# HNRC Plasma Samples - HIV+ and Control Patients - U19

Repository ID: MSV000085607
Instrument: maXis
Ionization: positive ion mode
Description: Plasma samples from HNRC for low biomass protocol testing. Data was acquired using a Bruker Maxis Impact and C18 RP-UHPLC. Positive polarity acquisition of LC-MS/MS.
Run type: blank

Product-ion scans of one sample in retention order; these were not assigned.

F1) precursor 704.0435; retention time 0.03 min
mass,Relative
547.5848,3
582.0265,5
602.0164,9
604.0238,4
622.0224,4
644.0072,100
645.0151,14
646.0163,3
685.9747,4

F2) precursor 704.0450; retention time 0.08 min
mass,Relative
602.0221,17
622.0201,4
644.0096,100
645.0114,20
678.0009,5

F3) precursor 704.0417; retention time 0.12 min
mass,Relative
84.9598,4
602.0261,10
644.0094,100
645.0151,12
646.0221,4
685.9722,5

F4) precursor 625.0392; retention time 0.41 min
mass,Relative
393.9715,3
455.9885,2
475.9951,3
477.9890,5
540.0066,12
558.0156,4
622.0286,100
623.0312,19

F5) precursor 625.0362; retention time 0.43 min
mass,Relative
393.9707,3
455.9879,2
475.9939,3
477.9899,5
540.0059,13
558.0166,4
622.0288,100
623.0325,20

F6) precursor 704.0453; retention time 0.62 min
mass,Relative
583.0280,5
602.0208,10
622.0368,4
644.0111,100
645.0259,8
685.9796,5

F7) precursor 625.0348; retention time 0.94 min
mass,Relative
331.9539,2
393.9714,3
413.9768,2
455.9888,3
475.9942,3
477.9893,5
540.0065,14
558.0178,4
622.0291,100
623.0317,20

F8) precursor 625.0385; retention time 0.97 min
mass,Relative
393.9707,3
455.9880,2
475.9937,2
477.9899,4
540.0063,12
558.0175,4
622.0294,100
623.0324,19

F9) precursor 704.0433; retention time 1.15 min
mass,Relative
602.0195,15
622.0312,8
644.0137,100
645.0109,15
646.0140,6

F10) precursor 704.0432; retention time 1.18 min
mass,Relative
84.0805,4
602.0271,16
622.0219,7
644.0090,100
645.0182,13
685.9847,5

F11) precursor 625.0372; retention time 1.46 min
mass,Relative
393.9717,3
413.9770,2
455.9877,3
475.9952,3
477.9889,5
540.0060,13
558.0161,4
622.0286,100
623.0316,19

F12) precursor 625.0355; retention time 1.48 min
mass,Relative
393.9709,3
455.9877,2
475.9943,3
477.9892,5
540.0068,13
541.0077,2
558.0167,4
622.0287,100
623.0316,19

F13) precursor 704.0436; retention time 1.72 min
mass,Relative
602.0230,13
622.0197,4
644.0107,100
645.0117,12
646.0063,4

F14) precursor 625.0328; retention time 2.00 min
mass,Relative
393.9716,2
455.9890,2
475.9944,2
477.9895,5
540.0066,13
558.0174,4
622.0291,100
623.0312,19

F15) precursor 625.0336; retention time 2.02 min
mass,Relative
393.9713,2
455.9883,2
475.9940,3
477.9903,5
540.0059,13
558.0169,4
622.0289,100
623.0318,19

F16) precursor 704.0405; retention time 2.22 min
mass,Relative
80.9500,3
602.0179,6
622.0277,4
644.0118,100
645.0126,14
685.9717,4

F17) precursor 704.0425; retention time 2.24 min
mass,Relative
602.0303,6
644.0106,100
645.0076,14

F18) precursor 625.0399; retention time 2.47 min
mass,Relative
393.9713,3
455.9881,2
475.9934,3
477.9893,5
540.0064,12
558.0176,4
622.0288,100
623.0316,18

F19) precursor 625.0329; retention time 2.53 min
mass,Relative
393.9714,3
455.9873,2
475.9937,2
477.9899,4
540.0060,11
558.0173,4
622.0290,100
623.0317,19

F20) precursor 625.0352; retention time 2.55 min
mass,Relative
393.9706,3
455.9879,2
475.9936,3
477.9901,5
540.0060,13
558.0161,4
622.0284,100
623.0316,20

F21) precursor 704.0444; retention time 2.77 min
mass,Relative
601.9867,6
602.0314,9
622.0219,5
644.0125,100
645.0094,15

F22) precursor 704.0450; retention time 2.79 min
mass,Relative
80.9489,5
84.0813,6
602.0229,9
622.0308,6
644.0115,100
645.0168,19

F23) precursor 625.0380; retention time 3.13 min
mass,Relative
393.9699,2
455.9869,2
475.9942,3
477.9903,4
540.0062,12
558.0159,3
622.0289,100
623.0321,19

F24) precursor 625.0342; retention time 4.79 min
mass,Relative
393.9716,3
455.9881,2
475.9935,3
477.9898,5
540.0062,13
558.0166,4
622.0286,100
623.0318,20

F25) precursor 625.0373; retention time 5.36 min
mass,Relative
393.9705,3
455.9871,2
475.9926,3
477.9894,5
540.0064,12
558.0171,4
622.0288,100
623.0315,20

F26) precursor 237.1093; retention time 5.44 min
mass,Relative
107.0704,4
109.0643,13
112.9904,4
119.0845,6
121.0883,4
135.1154,3
136.1105,24
137.0972,6
137.1164,5
148.0764,13
150.1282,6
178.1225,100
179.1281,13

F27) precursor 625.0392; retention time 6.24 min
mass,Relative
393.9701,2
455.9863,2
475.9939,2
477.9890,5
540.0056,12
558.0159,3
622.0289,100
623.0319,18

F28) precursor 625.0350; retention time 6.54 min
mass,Relative
393.9717,3
455.9879,2
475.9943,3
477.9906,4
540.0058,12
558.0168,4
622.0291,100
623.0320,19

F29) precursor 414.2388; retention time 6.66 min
mass,Relative
107.0886,5
113.0584,7
119.0855,16
120.0907,6
133.0645,35
134.0682,11
135.0817,6
151.0769,5
354.1609,5
396.2248,23
397.2261,6
414.2372,100

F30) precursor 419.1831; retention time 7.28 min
mass,Relative
146.9831,4
203.0430,5
285.1111,6
321.1441,13
419.1843,100

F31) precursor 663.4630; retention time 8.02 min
mass,Relative
203.0672,3
663.4662,100

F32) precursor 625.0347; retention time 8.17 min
mass,Relative
393.9706,3
455.9877,2
475.9943,3
477.9890,5
540.0057,11
558.0167,4
622.0286,100
623.0312,19

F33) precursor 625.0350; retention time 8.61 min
mass,Relative
393.9721,3
455.9890,3
475.9947,3
477.9897,4
540.0059,13
558.0150,4
622.0282,100
623.0309,19

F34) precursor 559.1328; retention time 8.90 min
mass,Relative
225.0585,4
287.0096,3
301.0588,3
357.0715,4
358.0676,3
362.0334,2
559.1307,100

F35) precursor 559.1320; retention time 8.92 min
mass,Relative
184.8889,2
223.0347,2
223.0632,3
224.0627,3
225.0421,3
227.0368,2
285.0132,3
287.0062,2
301.0633,2
315.1896,2
357.0668,5
559.1305,100

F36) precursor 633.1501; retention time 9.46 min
mass,Relative
223.0651,5
224.0674,4
225.0635,4
285.0077,4
299.0623,3
301.0600,4
355.0700,7
356.0707,7
357.0701,11
358.0696,3
361.0273,3
371.1044,2
373.0937,3
633.1498,100

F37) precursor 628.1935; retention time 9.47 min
mass,Relative
73.0477,9
223.0631,49
224.0639,12
225.0419,19
266.9976,10
281.0491,11
285.0107,32
286.0093,10
299.0617,45
355.0707,100
356.0720,33
357.0678,18
359.0290,19
371.1013,18

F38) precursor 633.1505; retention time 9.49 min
mass,Relative
223.0638,6
225.0573,6
285.0114,4
287.0041,2
299.0667,4
300.0621,3
301.0592,4
355.0689,8
356.0704,5
357.0688,16
358.0678,4
359.0670,3
373.0928,3
633.1501,100

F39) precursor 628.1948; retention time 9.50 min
mass,Relative
223.0638,48
224.0661,11
225.0441,17
267.0004,16
281.0515,13
285.0111,36
297.0798,13
299.0629,43
300.0612,12
355.0703,100
356.0705,41
357.0678,22
359.0286,32
371.1028,18

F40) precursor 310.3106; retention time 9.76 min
mass,Relative
69.0666,50
80.9482,77
83.0864,100
97.1027,80
100.0758,88
111.0807,86
111.1178,67
149.1303,86
218.8657,65

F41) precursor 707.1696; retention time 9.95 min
mass,Relative
184.8900,5
225.0472,4
299.0624,4
301.0581,4
341.0197,3
355.0680,7
356.0722,3
357.0679,11
358.0689,5
361.0311,4
371.1005,3
373.1017,3
431.0835,3
707.1671,100

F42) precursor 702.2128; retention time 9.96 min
mass,Relative
223.0629,53
225.0452,21
281.0522,30
285.0107,28
297.0825,14
299.0622,49
341.0167,16
355.0698,100
356.0699,33
357.0680,24
359.0287,26
371.1001,16
429.0878,26
430.0875,16

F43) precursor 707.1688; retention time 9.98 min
mass,Relative
223.0630,4
224.0632,3
225.0545,3
285.0098,4
287.0064,3
299.0662,3
301.0594,4
355.0704,6
356.0709,5
357.0672,9
358.0687,3
359.0269,3
361.0269,4
707.1688,100

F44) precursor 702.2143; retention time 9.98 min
mass,Relative
223.0634,38
225.0443,18
281.0518,13
285.0089,26
297.0822,13
299.0621,49
341.0200,17
355.0697,100
356.0702,39
357.0649,21
359.0285,39
360.0305,16
371.1014,27
429.0886,22

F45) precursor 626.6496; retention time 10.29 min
mass,Relative
190.9026,10
284.8153,5
285.0126,6
355.0723,8
413.9875,4
417.9765,5
478.9939,4
541.0043,11
542.0139,7
559.0193,5
622.0434,5
623.0331,100
624.0347,87
625.0343,21

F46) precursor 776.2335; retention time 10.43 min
mass,Relative
167.0563,12
223.0645,28
281.0503,15
285.0099,19
297.0826,13
299.0622,44
300.0645,12
341.0191,19
355.0701,100
356.0711,36
357.0681,18
359.0302,39
371.1013,28
429.0891,25

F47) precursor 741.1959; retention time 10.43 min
mass,Relative
149.0447,28
167.0561,16
221.0860,18
225.0434,30
239.0940,44
281.0500,48
299.0609,100
300.0632,43
341.0163,19
344.9772,16
355.0703,30
359.0294,56
360.0288,17
415.0384,39

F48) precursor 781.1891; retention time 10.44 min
mass,Relative
223.0642,5
285.0085,4
299.0623,6
300.0625,4
301.0604,4
355.0710,10
356.0726,9
357.0652,11
358.0678,4
359.0255,4
360.0281,3
361.0254,5
373.0984,4
781.1873,100

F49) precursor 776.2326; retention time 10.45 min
mass,Relative
223.0633,31
225.0432,16
281.0515,13
285.0108,23
299.0619,43
341.0168,14
355.0708,100
356.0708,31
357.0668,17
359.0287,34
360.0298,12
371.1008,34
372.1006,12
429.0877,21

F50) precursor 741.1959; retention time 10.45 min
mass,Relative
149.0453,35
167.0544,35
221.0858,14
225.0445,25
239.0950,30
281.0511,35
299.0614,100
300.0617,23
341.0185,21
344.9756,22
355.0717,16
359.0270,48
360.0315,21
415.0362,19

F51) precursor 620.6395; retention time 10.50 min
mass,Relative
289.9430,6
331.9533,10
351.9591,7
353.9549,6
393.9713,20
413.9772,13
415.9734,13
455.9886,14
457.9850,5
475.9950,21
477.9903,31
540.0063,100
541.0062,11
558.0165,32

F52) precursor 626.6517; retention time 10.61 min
mass,Relative
190.9013,10
355.0705,8
415.9778,5
455.9884,6
477.9964,8
478.9916,5
479.9930,5
541.0120,18
542.0095,7
559.0248,5
622.0267,10
623.0312,100
624.0320,81
625.0367,7

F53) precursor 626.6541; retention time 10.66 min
mass,Relative
299.0656,5
355.0683,9
356.0705,5
476.9966,5
477.9937,8
479.0025,5
540.0197,5
541.0070,20
542.0127,13
559.0113,5
560.0184,6
623.0311,96
624.0341,100
625.0336,11

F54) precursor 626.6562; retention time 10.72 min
mass,Relative
190.9031,7
223.0657,6
299.0593,5
355.0687,9
393.9749,6
456.9868,5
477.0033,6
478.9917,6
541.0118,15
542.0115,7
559.0234,6
623.0294,100
624.0348,86
625.0402,12

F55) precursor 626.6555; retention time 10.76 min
mass,Relative
190.9064,5
197.0767,5
245.9351,5
285.0065,5
289.9464,5
299.0612,6
355.0695,9
356.0696,6
479.9906,7
541.0076,12
542.0077,10
623.0332,100
624.0338,90
625.0325,9

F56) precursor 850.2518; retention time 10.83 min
mass,Relative
223.0634,17
281.0525,12
285.0077,11
297.0818,11
299.0656,18
355.0702,100
356.0703,30
357.0715,16
359.0308,22
360.0280,10
371.1012,34
372.1029,16
429.0880,22
445.1188,9

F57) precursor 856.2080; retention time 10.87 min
mass,Relative
224.0653,10
285.0096,10
299.0634,17
301.0620,11
355.0703,31
356.0703,30
357.0687,60
358.0686,16
359.0291,17
359.0653,12
361.0260,12
371.1038,13
373.0972,23
856.2090,100

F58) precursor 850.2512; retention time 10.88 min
mass,Relative
223.0640,23
281.0512,13
285.0109,19
299.0622,34
300.0625,10
341.0183,10
355.0702,100
356.0716,36
357.0691,18
359.0291,35
371.1017,40
372.1028,12
429.0887,24
445.1183,11

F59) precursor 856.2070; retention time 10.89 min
mass,Relative
223.0625,18
285.0120,11
299.0616,20
300.0631,12
301.0569,13
355.0713,43
356.0702,36
357.0695,48
358.0656,14
361.0281,12
372.1034,16
373.0965,15
431.0846,16
856.2076,100

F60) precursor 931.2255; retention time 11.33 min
mass,Relative
299.0591,14
300.0634,12
301.0623,12
355.0703,19
356.0698,38
357.0686,24
358.0673,18
359.0300,15
359.0655,15
360.0307,10
361.0250,11
373.0999,13
929.2245,100
931.2275,84
